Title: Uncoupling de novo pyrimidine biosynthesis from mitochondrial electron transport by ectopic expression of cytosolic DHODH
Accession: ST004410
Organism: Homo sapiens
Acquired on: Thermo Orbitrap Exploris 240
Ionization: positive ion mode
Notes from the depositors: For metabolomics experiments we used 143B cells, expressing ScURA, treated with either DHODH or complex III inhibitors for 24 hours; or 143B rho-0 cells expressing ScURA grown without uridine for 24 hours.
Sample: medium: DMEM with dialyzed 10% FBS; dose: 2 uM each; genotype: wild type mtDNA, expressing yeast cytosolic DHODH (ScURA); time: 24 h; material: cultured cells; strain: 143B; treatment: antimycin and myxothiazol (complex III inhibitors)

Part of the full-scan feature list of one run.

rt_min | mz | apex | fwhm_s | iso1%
1.54 | 115.075 | 1.5e5 | 8 | -
1.54 | 164.071 | 1.3e5 | 7 | -
1.54 | 181.086 | 1.3e5 | 6 | -
1.54 | 196.133 | 1.3e5 | 4 | -
1.54 | 146.118 | 1.3e5 | 4 | -
1.54 | 127.075 | 1.2e5 | 6 | -
1.54 | 290.160 | 1.2e5 | 8 | -
1.54 | 111.081 | 1.1e5 | 6 | -
1.54 | 139.075 | 1.0e5 | 6 | -
1.55 | 184.133 | 1.1e6 | 4 | -
1.55 | 170.118 | 1.1e6 | 4 | -
1.55 | 515.170 | 1.1e6 | 3 | -
1.55 | 217.155 | 1.0e6 | 4 | -
1.55 | 188.128 | 8.2e5 | 4 | -
1.55 | 186.112 | 7.5e5 | 5 | -
1.55 | 311.185 | 7.4e5 | 4 | -
1.55 | 233.150 | 6.6e5 | 3 | -
1.55 | 180.102 | 6.6e5 | 9 | -
1.55 | 190.053 | 5.5e5 | 3 | -
1.55 | 203.139 | 5.4e5 | 3 | -
1.55 | 261.121 | 5.2e5 | 7 | -
1.55 | 228.123 | 5.1e5 | 5 | -
1.55 | 192.069 | 5.0e5 | 3 | -
1.55 | 202.144 | 4.6e5 | 6 | -
1.55 | 253.128 | 4.3e5 | 3 | -
1.55 | 194.081 | 3.8e5 | 3 | -
1.55 | 222.112 | 3.6e5 | 4 | -
1.55 | 240.123 | 3.5e5 | 4 | -
1.55 | 226.144 | 3.4e5 | 8 | -
1.55 | 219.113 | 3.3e5 | 9 | -
1.55 | 204.123 | 3.1e5 | 5 | -
1.55 | 214.107 | 3.0e5 | 4 | -
1.55 | 212.128 | 2.7e5 | 4 | -
1.55 | 226.108 | 2.7e5 | 6 | -
1.55 | 302.160 | 2.7e5 | 4 | -
1.55 | 170.081 | 2.6e5 | 3 | -
1.55 | 202.086 | 2.3e5 | 9 | -
1.55 | 243.134 | 2.2e5 | 5 | -
1.55 | 196.097 | 2.2e5 | 5 | -
1.55 | 132.102 | 2.0e5 | 10 | -
1.55 | 166.086 | 2.0e5 | 5 | -
1.55 | 200.128 | 2.0e5 | 13 | -
1.55 | 260.149 | 1.7e5 | 5 | -
1.55 | 168.102 | 1.7e5 | 8 | -
1.55 | 201.112 | 1.7e5 | 7 | -
1.55 | 126.091 | 1.7e5 | 5 | -
1.55 | 257.150 | 1.6e5 | 4 | -
1.55 | 214.144 | 1.6e5 | 8 | -
1.55 | 210.113 | 1.6e5 | 5 | -
1.55 | 160.133 | 1.5e5 | 3 | -
1.55 | 234.134 | 1.5e5 | 7 | -
1.55 | 246.134 | 1.5e5 | 18 | -
1.55 | 182.118 | 1.4e5 | 7 | -
1.55 | 224.128 | 1.2e5 | 10 | -
1.55 | 168.138 | 1.1e5 | 8 | -
1.55 | 278.160 | 1.1e5 | 5 | -
1.57 | 165.076 | 4.9e5 | 5 | -
1.57 | 189.123 | 3.7e5 | 5 | -
1.57 | 215.139 | 2.9e5 | 6 | -
1.57 | 174.112 | 2.0e5 | 7 | -
1.57 | 156.102 | 1.6e5 | 9 | -
1.57 | 178.086 | 1.5e5 | 15 | -
1.57 | 244.118 | 1.2e5 | 15 | -
1.57 | 187.144 | 1.2e5 | 5 | -
1.58 | 375.099 | 3.8e5 | 6 | -
1.58 | 216.066 | 3.1e5 | 24 | -
1.58 | 323.089 | 2.6e5 | 5 | -
1.58 | 156.981 | 2.4e5 | 14 | -
1.58 | 157.988 | 9.3e4 | 9 | -
1.58 | 423.183 | 8.7e4 | 21 | -
1.60 | 250.051 | 6.3e5 | 27 | -
1.60 | 148.043 | 2.6e5 | 8 | -
1.60 | 330.191 | 1.5e5 | 15 | -
1.60 | 274.274 | 1.3e5 | 15 | -
1.60 | 397.081 | 1.0e5 | 5 | -
1.60 | 128.071 | 1.0e5 | 16 | -
1.60 | 160.112 | 9.1e4 | 8 | -
1.60 | 232.040 | 9.0e4 | 20 | -
1.60 | 471.177 | 8.9e4 | 4 | -
1.61 | 151.096 | 9.2e5 | 16 | -
1.61 | 86.060 | 4.4e5 | 23 | -
1.61 | 184.097 | 3.4e5 | 5 | -
1.61 | 158.096 | 2.5e5 | 12 | -
1.61 | 220.935 | 1.4e5 | 7 | -
1.61 | 315.159 | 1.3e5 | 15 | -
1.61 | 401.195 | 1.3e5 | 8 | -
1.61 | 170.096 | 1.2e5 | 21 | -
1.61 | 410.041 | 1.0e5 | 15 | -
1.61 | 199.169 | 8.1e4 | 29 | -
1.61 | 241.216 | 7.6e4 | 26 | -
1.61 | 442.317 | 7.4e4 | 14 | -
1.63 | 172.097 | 6.2e5 | 15 | -
1.63 | 182.081 | 1.3e5 | 12 | -
1.63 | 136.062 | 1.1e5 | 56 | -
1.63 | 97.991 | 1.1e5 | 18 | -
1.63 | 112.087 | 9.4e4 | 17 | -
1.63 | 206.139 | 7.3e4 | 9 | -
1.64 | 271.075 | 8.4e5 | 10 | 12
1.64 | 146.027 | 5.0e5 | 7 | -
1.64 | 176.971 | 1.2e5 | 13 | -
